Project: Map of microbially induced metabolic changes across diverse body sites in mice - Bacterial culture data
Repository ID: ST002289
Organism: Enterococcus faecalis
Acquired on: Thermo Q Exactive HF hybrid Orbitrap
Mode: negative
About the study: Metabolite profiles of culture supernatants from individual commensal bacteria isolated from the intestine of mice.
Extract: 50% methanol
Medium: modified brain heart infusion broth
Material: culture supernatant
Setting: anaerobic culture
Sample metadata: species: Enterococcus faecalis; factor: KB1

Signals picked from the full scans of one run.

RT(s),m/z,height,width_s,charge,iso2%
330,356.127,9.5e4,5,1,-
330,176.816,9.5e4,8,-,-
330,222.764,9.0e4,5,-,-
330,268.752,7.7e4,6,-,-
330,224.762,6.2e4,5,-,-
330,305.080,5.4e4,4,1,-
330,272.748,2.9e4,8,-,-
330,328.150,2.8e4,6,1,-
330,208.786,1.9e4,5,-,-
330,226.760,1.5e4,5,-,-
330,138.019,1.2e4,92,-,-
330,296.037,1.1e4,5,-,-
330,182.810,1.1e4,8,-,-
330,265.043,5.3e4,5,1,-
330,180.813,3.0e4,8,-,-
330,180.812,2.8e4,8,-,-
330,208.027,1.9e4,6,-,-
330,290.102,1.8e4,8,-,-
330,189.040,1.6e4,5,-,-
331,277.154,4.0e4,4,1,-
332,183.847,4.4e4,13,-,-
332,390.102,2.2e4,7,-,-
332,341.063,1.5e4,6,-,-
332,144.066,1.5e4,77,-,-
332,416.166,1.1e4,4,-,-
333,139.984,4.5e4,5,-,-
333,270.145,1.7e4,7,-,-
333,287.123,1.6e4,6,-,-
333,331.107,9.4e4,35,-,-
333,526.232,2.1e4,5,1,-
333,174.022,1.9e4,19,-,-
333,328.186,1.3e4,4,-,-
334,311.157,4.9e4,4,1,-
334,282.069,3.0e4,5,-,-
334,324.080,2.5e4,5,-,-
334,304.114,2.2e4,5,-,-
334,388.171,1.6e4,5,-,-
335,196.072,6.9e4,6,-,-
335,250.059,2.4e4,6,-,-
335,194.996,2.4e4,5,-,-
335,260.087,1.3e4,6,-,-
336,194.923,7.2e4,60,-,-
336,299.098,1.9e4,5,-,-
336,331.106,9.2e4,6,-,-
336,320.074,5.3e4,65,-,-
336,375.139,1.5e4,11,-,-
336,209.066,1.2e4,60,-,-
337,291.097,1.3e4,8,-,-
338,128.932,7.1e4,5,-,-
338,146.982,3.8e4,67,-,-
338,82.946,1.5e4,4,-,-
338,453.197,1.1e4,4,-,-
339,166.054,6.1e4,72,-,-
339,259.092,3.2e4,5,-,-
339,609.286,1.3e4,4,-,-
340,112.040,4.9e4,5,-,-
340,331.103,4.8e4,5,-,-
340,227.078,4.6e4,5,1,-
340,260.915,3.2e4,79,-,-
340,140.985,2.6e4,66,-,-
340,136.894,1.9e4,41,-,-
340,185.949,1.7e4,5,-,-
340,258.004,1.4e4,6,-,-
340,439.291,1.1e4,6,-,-
340,263.139,8.8e4,4,1,-
340,227.049,3.6e4,4,-,-
340,188.056,3.0e4,6,-,-
341,263.102,2.1e4,5,-,-
342,173.056,4.2e4,7,-,-
342,425.239,2.4e4,5,1,-
342,322.072,2.0e4,66,-,-
342,257.113,1.9e4,7,-,-
342,316.113,1.5e4,5,-,-
342,159.866,1.3e4,18,-,-
342,92.928,1.1e4,30,-,-
343,89.009,2.4e4,10,-,-
343,159.868,1.4e4,18,-,-
344,226.801,6.3e4,41,-,-
344,331.103,4.9e4,34,-,-
344,284.098,3.4e4,69,-,-
344,98.972,3.3e4,45,-,-
344,182.873,3.0e4,18,-,-
344,228.798,2.5e4,40,-,-
344,101.980,2.3e4,28,-,-
344,179.879,1.2e4,17,-,-
344,148.979,1.1e4,63,-,-
344,275.069,1.1e4,5,-,-
345,185.949,1.7e4,5,-,-
345,249.805,1.7e4,19,-,-
345,152.057,1.6e4,9,-,-
345,432.028,1.1e4,43,-,-
346,112.051,2.4e4,5,-,-
346,328.150,2.1e4,5,-,-
346,204.050,2.7e4,6,-,-
346,124.062,1.1e4,8,-,-
347,328.223,1.1e5,6,1,-
347,162.067,2.8e4,38,-,-
347,111.020,1.6e4,117,-,-
347,344.057,1.2e4,5,-,-
348,314.171,9.1e4,5,1,-
348,341.168,2.6e4,5,-,-
348,365.129,2.6e4,5,-,-
348,287.113,2.5e4,5,-,-
348,336.153,2.4e4,5,-,-
348,230.152,2.3e4,5,-,-
348,514.260,1.9e4,5,1,-
349,249.134,1.0e5,5,-,-
349,459.317,9.2e4,4,1,-
349,265.131,4.5e4,5,-,-
349,329.079,3.2e4,5,1,74
349,89.009,2.3e4,27,-,-
349,261.108,2.2e4,6,-,-
349,313.116,1.8e4,5,-,-
349,267.128,1.3e4,5,-,-
349,355.027,1.2e4,4,-,-
349,481.299,1.1e4,3,-,-
349,198.076,1.1e4,6,-,-
350,356.181,1.1e5,5,1,-
350,134.865,9.3e4,34,-,-
350,438.111,6.2e4,6,1,-
350,425.239,6.1e4,5,1,-
350,158.045,1.5e4,8,-,-
351,217.082,4.3e4,5,-,-
351,328.186,3.3e4,5,-,-
351,196.047,2.5e4,5,-,-
351,137.986,1.4e4,5,-,-
351,260.040,1.2e4,8,-,-
351,332.107,1.1e4,63,-,-
352,133.015,4.1e4,5,-,-
352,286.016,2.9e4,5,-,-
352,151.038,2.4e4,5,-,-
352,295.971,2.2e4,5,-,-
352,146.045,1.6e4,6,-,-
352,363.958,1.1e4,5,-,-
352,227.078,4.0e4,5,-,-
352,189.051,3.5e4,5,-,-
353,257.113,7.8e4,6,1,-
353,374.207,3.9e4,26,-,-
353,154.996,3.1e4,29,-,-
353,245.113,2.3e4,5,-,-
353,376.222,2.0e4,4,-,-
353,187.072,1.9e4,7,-,-
353,429.161,1.7e4,6,-,-
353,296.064,1.5e4,35,-,-
353,326.109,1.1e4,5,-,-
353,261.126,1.1e4,5,-,-
354,136.862,5.6e4,33,-,-
354,124.001,1.8e4,15,-,-
355,145.941,2.1e4,32,-,-
355,178.920,2.0e4,19,-,-
356,199.021,1.3e4,24,-,-
356,232.938,1.3e4,17,-,-
356,538.359,1.2e4,5,-,-
357,226.799,3.1e4,47,-,-
357,144.959,3.0e4,32,-,-
357,256.935,2.6e4,20,-,-
357,170.870,1.3e4,20,-,-
358,471.259,9.6e4,5,1,-
358,295.140,8.9e4,5,1,-
358,334.151,6.3e4,5,1,-
358,215.066,2.9e4,6,-,-
358,285.111,1.9e4,5,-,-
358,324.922,1.3e4,26,-,-
358,269.130,1.1e4,3,-,-
358,339.166,5.4e4,6,1,-
358,516.181,4.0e4,5,1,-
358,550.359,1.6e4,20,1,-
358,338.857,1.5e4,24,-,-
358,342.129,1.5e4,5,-,-
359,669.396,4.3e4,6,1,-
359,225.061,3.7e4,8,-,-
359,240.910,2.0e4,23,-,-
359,129.019,1.8e4,7,-,-
359,243.097,1.2e4,7,-,-
360,61.988,1.2e5,11,-,-
360,228.062,5.1e4,5,1,-
360,185.949,2.9e4,20,-,-
360,174.001,2.7e4,17,-,-
360,173.008,1.3e4,5,-,-
360,413.275,1.2e4,5,-,-
361,336.857,4.5e4,17,1,-
361,430.028,3.8e4,21,1,-
361,189.931,3.1e4,34,-,-
361,85.999,2.0e4,63,-,-
361,186.113,1.5e4,9,-,-
361,498.015,1.3e4,21,-,-
361,129.016,6.5e4,16,-,-
361,229.118,4.9e4,6,1,-
361,465.158,4.0e4,5,1,-
361,147.941,1.9e4,25,-,-
361,136.861,1.8e4,33,-,-
361,269.087,1.4e4,14,-,-
362,277.154,4.7e4,8,1,-
362,136.909,3.6e4,21,-,-
362,104.035,2.0e4,6,-,-
362,493.262,1.3e4,5,-,-
362,100.953,1.2e4,28,-,-
362,127.001,1.1e4,16,-,-
363,201.037,9.3e4,15,1,-
363,180.899,8.0e4,20,-,-
